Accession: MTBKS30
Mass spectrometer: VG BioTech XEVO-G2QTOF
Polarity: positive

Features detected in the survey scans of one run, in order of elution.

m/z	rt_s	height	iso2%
186.955	387	2.4e2	-
190.958	387	1.5e2	-
293.211	387	1.9e2	-
185.160	387	1.7e2	-
148.060	387	1.3e2	-
295.235	388	1.8e2	-
90.510	388	1.6e2	-
135.118	388	1.5e2	-
154.990	388	1.4e2	-
253.183	388	1.3e2	-
139.988	388	2.6e2	-
188.961	388	1.6e2	-
158.001	389	3.4e2	-
535.233	389	2.0e2	-
171.149	389	1.8e2	-
246.152	390	3.5e2	-
253.176	390	1.4e2	-
439.297	390	1.4e2	-
197.152	390	1.3e2	-
237.182	390	1.3e2	-
195.994	390	1.6e2	-
184.986	390	4.0e2	-
98.984	391	2.0e2	-
469.262	391	1.5e2	-
188.957	391	2.2e2	-
246.149	391	2.0e2	-
409.279	391	1.7e2	-
125.095	391	3.1e2	-
517.217	391	2.5e2	-
311.201	391	1.6e2	-
171.993	391	1.6e2	-
186.960	391	1.5e2	-
391.260	391	1.5e2	-
553.241	392	2.9e2	-
588.277	392	2.0e2	-
517.228	392	1.5e2	-
172.105	392	3.2e2	-
436.262	392	2.9e2	-
534.340	392	2.9e2	-
437.266	392	2.7e2	-
169.981	392	2.0e2	-
417.240	392	2.2e2	-
267.166	392	2.0e2	-
239.177	392	1.3e2	-
527.243	393	1.7e2	-
472.273	393	1.6e2	-
455.284	393	3.1e2	-
265.163	393	1.7e2	-
454.264	394	4.1e2	-
516.324	394	2.0e2	-
141.983	394	1.5e2	-
509.235	394	2.2e2	-
147.930	394	2.2e2	-
472.282	394	2.0e2	-
113.016	394	1.6e2	-
154.993	394	1.4e2	-
516.333	394	2.7e2	-
130.005	394	1.6e2	-
169.975	395	2.7e2	-
188.959	395	2.0e2	-
130.011	395	1.9e2	-
171.147	395	1.8e2	-
156.991	395	1.7e2	-
182.982	395	1.3e2	-
163.039	396	2.8e2	-
143.038	396	1.6e2	-
91.503	396	1.5e2	-
223.986	396	1.6e2	-
139.112	396	1.7e2	-
128.955	396	1.6e2	-
199.165	396	1.3e2	-
130.048	396	2.1e2	-
186.960	396	1.7e2	-
186.951	397	1.9e2	-
130.050	397	1.4e2	-
365.132	397	1.4e2	-
365.143	397	2.5e2	-
149.933	397	2.0e2	-
153.125	397	1.6e2	-
89.506	397	1.6e2	-
334.293	397	1.4e2	-
184.986	397	3.8e2	-
141.981	397	1.4e2	-
91.505	398	2.0e2	-
493.190	398	1.3e2	-
493.182	398	2.1e2	-
128.948	398	2.0e2	-
451.248	398	2.5e2	-
186.982	398	1.9e2	-
186.957	398	1.9e2	-
167.144	398	1.8e2	-
295.226	398	1.7e2	-
267.168	398	1.5e2	-
183.141	398	1.5e2	-
156.991	398	1.3e2	-
451.251	400	2.4e2	-
283.172	400	1.8e2	-
154.989	400	1.4e2	-
90.506	400	3.0e2	-
171.146	400	1.5e2	-
293.211	400	1.5e2	-
471.267	400	1.5e2	-
553.242	400	1.5e2	-
197.155	400	1.4e2	-
435.255	400	2.3e2	-
488.305	400	2.1e2	-
147.931	400	1.8e2	-
190.957	400	1.8e2	-
113.016	400	1.8e2	-
567.232	400	1.4e2	-
143.039	400	1.3e2	-
509.229	400	1.3e2	-
149.131	400	1.2e2	-
534.239	401	1.4e2	-
171.101	401	1.4e2	-
158.986	401	1.3e2	-
533.213	401	3.5e2	-
112.519	401	2.1e2	-
171.138	401	1.3e2	-
227.167	401	1.5e2	-
552.233	401	2.7e2	-
130.007	401	2.1e2	-
128.950	402	2.4e2	-
91.502	402	1.6e2	-
293.207	402	1.5e2	-
182.965	402	1.3e2	-
190.959	402	2.3e2	-
192.137	402	1.3e2	-
199.171	402	1.3e2	-
767.399	402	1.9e2	-
441.301	402	1.3e2	-
750.375	402	3.5e2	-
169.090	402	3.4e2	-
504.294	402	2.2e2	-
171.151	402	1.7e2	-
788.327	402	1.5e2	-
534.227	402	1.5e2	-
141.981	402	1.4e2	-
223.172	402	1.4e2	-
169.085	403	4.2e2	-
787.344	403	2.3e2	-
487.270	403	1.6e2	-
154.992	403	1.3e2	-
163.037	403	1.8e2	-
532.322	403	1.7e2	-
787.326	404	3.1e2	-
690.376	404	1.8e2	-
766.417	404	2.9e2	-
750.358	404	1.8e2	-
199.168	404	1.7e2	-
147.934	404	1.6e2	-
167.144	404	1.4e2	-
102.033	404	1.4e2	-
690.351	405	2.6e2	-
184.982	405	2.2e2	-
424.301	405	3.6e2	-
91.506	405	1.3e2	-
139.987	405	3.2e2	-
517.225	405	3.4e2	-
130.011	405	1.8e2	-
130.048	405	1.7e2	-
535.237	406	2.7e2	-
113.018	406	2.5e2	-
455.274	406	1.5e2	-
130.964	406	1.8e2	-
158.008	406	1.4e2	-
437.259	406	1.4e2	-
269.206	406	1.6e2	-
223.990	406	1.6e2	-
186.979	406	1.7e2	-
171.136	406	1.5e2	-
541.223	406	1.3e2	-
141.983	407	1.7e2	-
190.962	407	1.4e2	-
149.931	407	2.0e2	-
153.125	407	1.8e2	-
269.185	407	1.7e2	-
154.992	407	1.7e2	-
188.956	407	1.6e2	-
102.034	407	1.6e2	-
156.990	407	1.5e2	-
169.087	407	2.8e2	-
431.232	407	1.6e2	-
535.232	407	1.4e2	-
211.167	408	1.3e2	-
158.001	408	3.6e2	-
121.066	408	1.3e2	-
435.253	410	3.2e2	-
163.043	410	1.5e2	-
452.258	410	1.4e2	-
130.968	410	2.4e2	-
153.129	410	1.6e2	-
490.319	410	4.0e2	-
567.229	410	2.2e2	-
511.251	410	1.9e2	-
139.987	411	3.2e2	-
268.179	411	1.4e2	-
293.210	411	1.3e2	-
184.985	411	3.9e2	-
195.992	411	2.0e2	-
182.962	411	1.8e2	-
455.291	411	1.8e2	-
163.035	411	1.3e2	-
454.270	411	3.1e2	-
110.023	411	3.0e2	-
534.336	411	2.2e2	-
186.983	411	2.2e2	-
438.281	411	2.1e2	-
155.107	411	2.0e2	-
112.516	411	1.7e2	-
211.169	411	1.6e2	-
156.990	411	1.6e2	-
182.983	411	1.4e2	-
454.264	411	2.3e2	-
171.148	411	2.0e2	-
109.100	411	1.8e2	-
295.230	412	1.4e2	-
263.142	413	2.5e2	-
472.270	413	1.4e2	-
634.312	413	1.3e2	-
528.244	413	1.3e2	-
1019.590	414	3.4e2	-
107.086	414	2.5e2	-
571.336	414	2.1e2	-
751.407	414	1.4e2	-
228.196	416	2.7e2	-
509.248	416	2.3e2	-
498.221	416	1.9e2	-
130.007	419	1.8e2	-
184.987	419	3.5e2	-
183.136	419	2.0e2	-
188.957	420	2.4e2	-
186.988	420	1.4e2	-
190.960	420	2.0e2	-
149.930	420	1.6e2	-
167.140	420	1.5e2	-
185.154	420	1.4e2	-
424.291	420	2.1e2	-
156.993	421	1.6e2	-
453.275	421	2.6e2	-
525.215	421	2.3e2	-
91.505	421	1.9e2	-
295.224	421	1.8e2	-
405.278	421	3.8e2	-
451.252	421	2.0e2	-
169.974	421	1.8e2	-
424.286	421	1.5e2	-
442.301	422	3.2e2	-
186.956	422	2.6e2	-
113.016	422	1.9e2	-
139.992	422	1.8e2	-
514.320	422	1.5e2	-
131.534	422	1.4e2	-
153.131	422	1.3e2	-
516.346	422	3.6e2	-
223.063	422	3.3e2	-
417.250	422	3.0e2	-
90.506	422	2.9e2	-
167.143	422	2.8e2	-
182.985	422	1.4e2	-
516.333	422	3.8e2	-
324.214	422	2.6e2	-
472.287	422	1.4e2	-
435.244	422	3.6e2	-
453.264	422	3.3e2	-
128.952	422	2.1e2	-
268.176	422	1.4e2	-
301.178	423	1.7e2	-
324.221	423	3.7e2	-
112.519	423	1.5e2	-
153.128	423	2.3e2	-
471.287	423	1.8e2	-
158.003	424	3.3e2	-
185.152	424	1.5e2	-
115.961	424	1.5e2	-
199.169	424	1.4e2	-
130.007	424	2.3e2	-
169.088	424	2.1e2	-
182.962	424	1.8e2	-
171.991	424	1.4e2	-
111.521	425	3.4e2	-
182.957	425	1.4e2	-
185.156	425	1.4e2	-
504.286	425	1.4e2	-
293.208	425	1.8e2	-
186.957	425	1.7e2	-
195.990	425	1.6e2	-
149.933	425	2.2e2	-
111.521	426	3.0e2	-
130.965	426	1.8e2	-
140.997	426	1.3e2	-
130.007	426	2.6e2	-
156.987	426	2.3e2	-
110.019	428	4.4e2	-
90.505	428	2.9e2	-
153.125	428	2.0e2	-
130.049	428	1.9e2	-
165.982	428	1.8e2	-
149.133	428	1.8e2	-
267.173	428	2.4e2	-
471.276	428	1.6e2	-
188.961	428	1.5e2	-
158.003	428	3.7e2	-
195.994	428	1.4e2	-
487.279	429	2.0e2	-
186.980	429	1.9e2	-
163.043	429	1.7e2	-
293.213	429	1.4e2	-
156.992	429	1.6e2	-
171.992	429	1.3e2	-
169.086	429	1.8e2	-
211.169	429	1.5e2	-
131.532	429	1.3e2	-
188.958	430	1.7e2	-
91.503	430	1.6e2	-
171.141	430	1.6e2	-
534.331	430	1.6e2	-
183.136	430	1.3e2	-
111.519	430	2.5e2	-
435.263	430	1.6e2	-
182.960	430	1.3e2	-
534.354	431	2.8e2	-
149.933	431	2.3e2	-
301.178	431	4.3e2	-
223.986	431	1.7e2	-
454.265	431	1.4e2	-
139.987	431	3.7e2	-
506.304	431	2.9e2	-
167.140	431	1.8e2	-
169.982	431	1.4e2	-
90.507	431	3.3e2	-
171.107	431	3.1e2	-
163.039	431	2.9e2	-
534.343	431	2.8e2	-
112.519	431	2.6e2	-
527.240	431	2.1e2	-
128.953	431	1.8e2	-
532.308	431	1.4e2	-
471.275	432	3.4e2	-
436.253	432	2.0e2	-
169.972	432	1.5e2	-
284.614	432	1.3e2	-
113.017	432	2.4e2	-
185.155	432	1.6e2	-
171.148	432	1.3e2	-
128.950	432	2.2e2	-
449.105	432	1.9e2	-
251.198	432	1.8e2	-
197.156	432	1.5e2	-
102.034	432	1.4e2	-
487.282	433	2.2e2	-
130.049	433	1.6e2	-
141.981	433	1.6e2	-
91.506	433	1.4e2	-
169.977	433	2.6e2	-
186.953	433	1.5e2	-
487.295	433	2.1e2	-
171.995	433	1.4e2	-
158.007	434	1.6e2	-
254.089	434	1.3e2	-
253.215	434	2.3e2	-
153.126	435	1.6e2	-
419.257	435	1.3e2	-
397.219	435	2.1e2	-
169.086	435	1.6e2	-
437.272	436	2.0e2	-
452.255	436	2.9e2	-
182.963	438	1.4e2	-
156.992	438	2.1e2	-
147.931	438	1.3e2	-
139.987	438	3.9e2	-
128.953	438	2.7e2	-
91.502	438	1.5e2	-
90.509	438	1.9e2	-
514.329	439	1.4e2	-
199.166	439	1.8e2	-
165.980	439	1.6e2	-
182.987	439	1.3e2	-
141.984	439	2.8e2	-
211.174	439	1.8e2	-
197.151	439	1.5e2	-
171.141	439	1.9e2	-
147.928	439	1.7e2	-
295.225	440	1.5e2	-
195.997	440	1.4e2	-
507.204	440	1.4e2	-
169.977	440	2.7e2	-
188.957	440	2.5e2	-
186.958	440	2.0e2	-
228.267	440	3.4e2	-
186.984	440	2.1e2	-
113.017	441	2.1e2	-
153.129	441	2.0e2	-
190.960	441	1.9e2	-
110.020	441	2.9e2	-
514.310	441	2.4e2	-
251.197	441	1.8e2	-
182.963	441	1.5e2	-
253.215	441	1.4e2	-
169.088	441	2.3e2	-
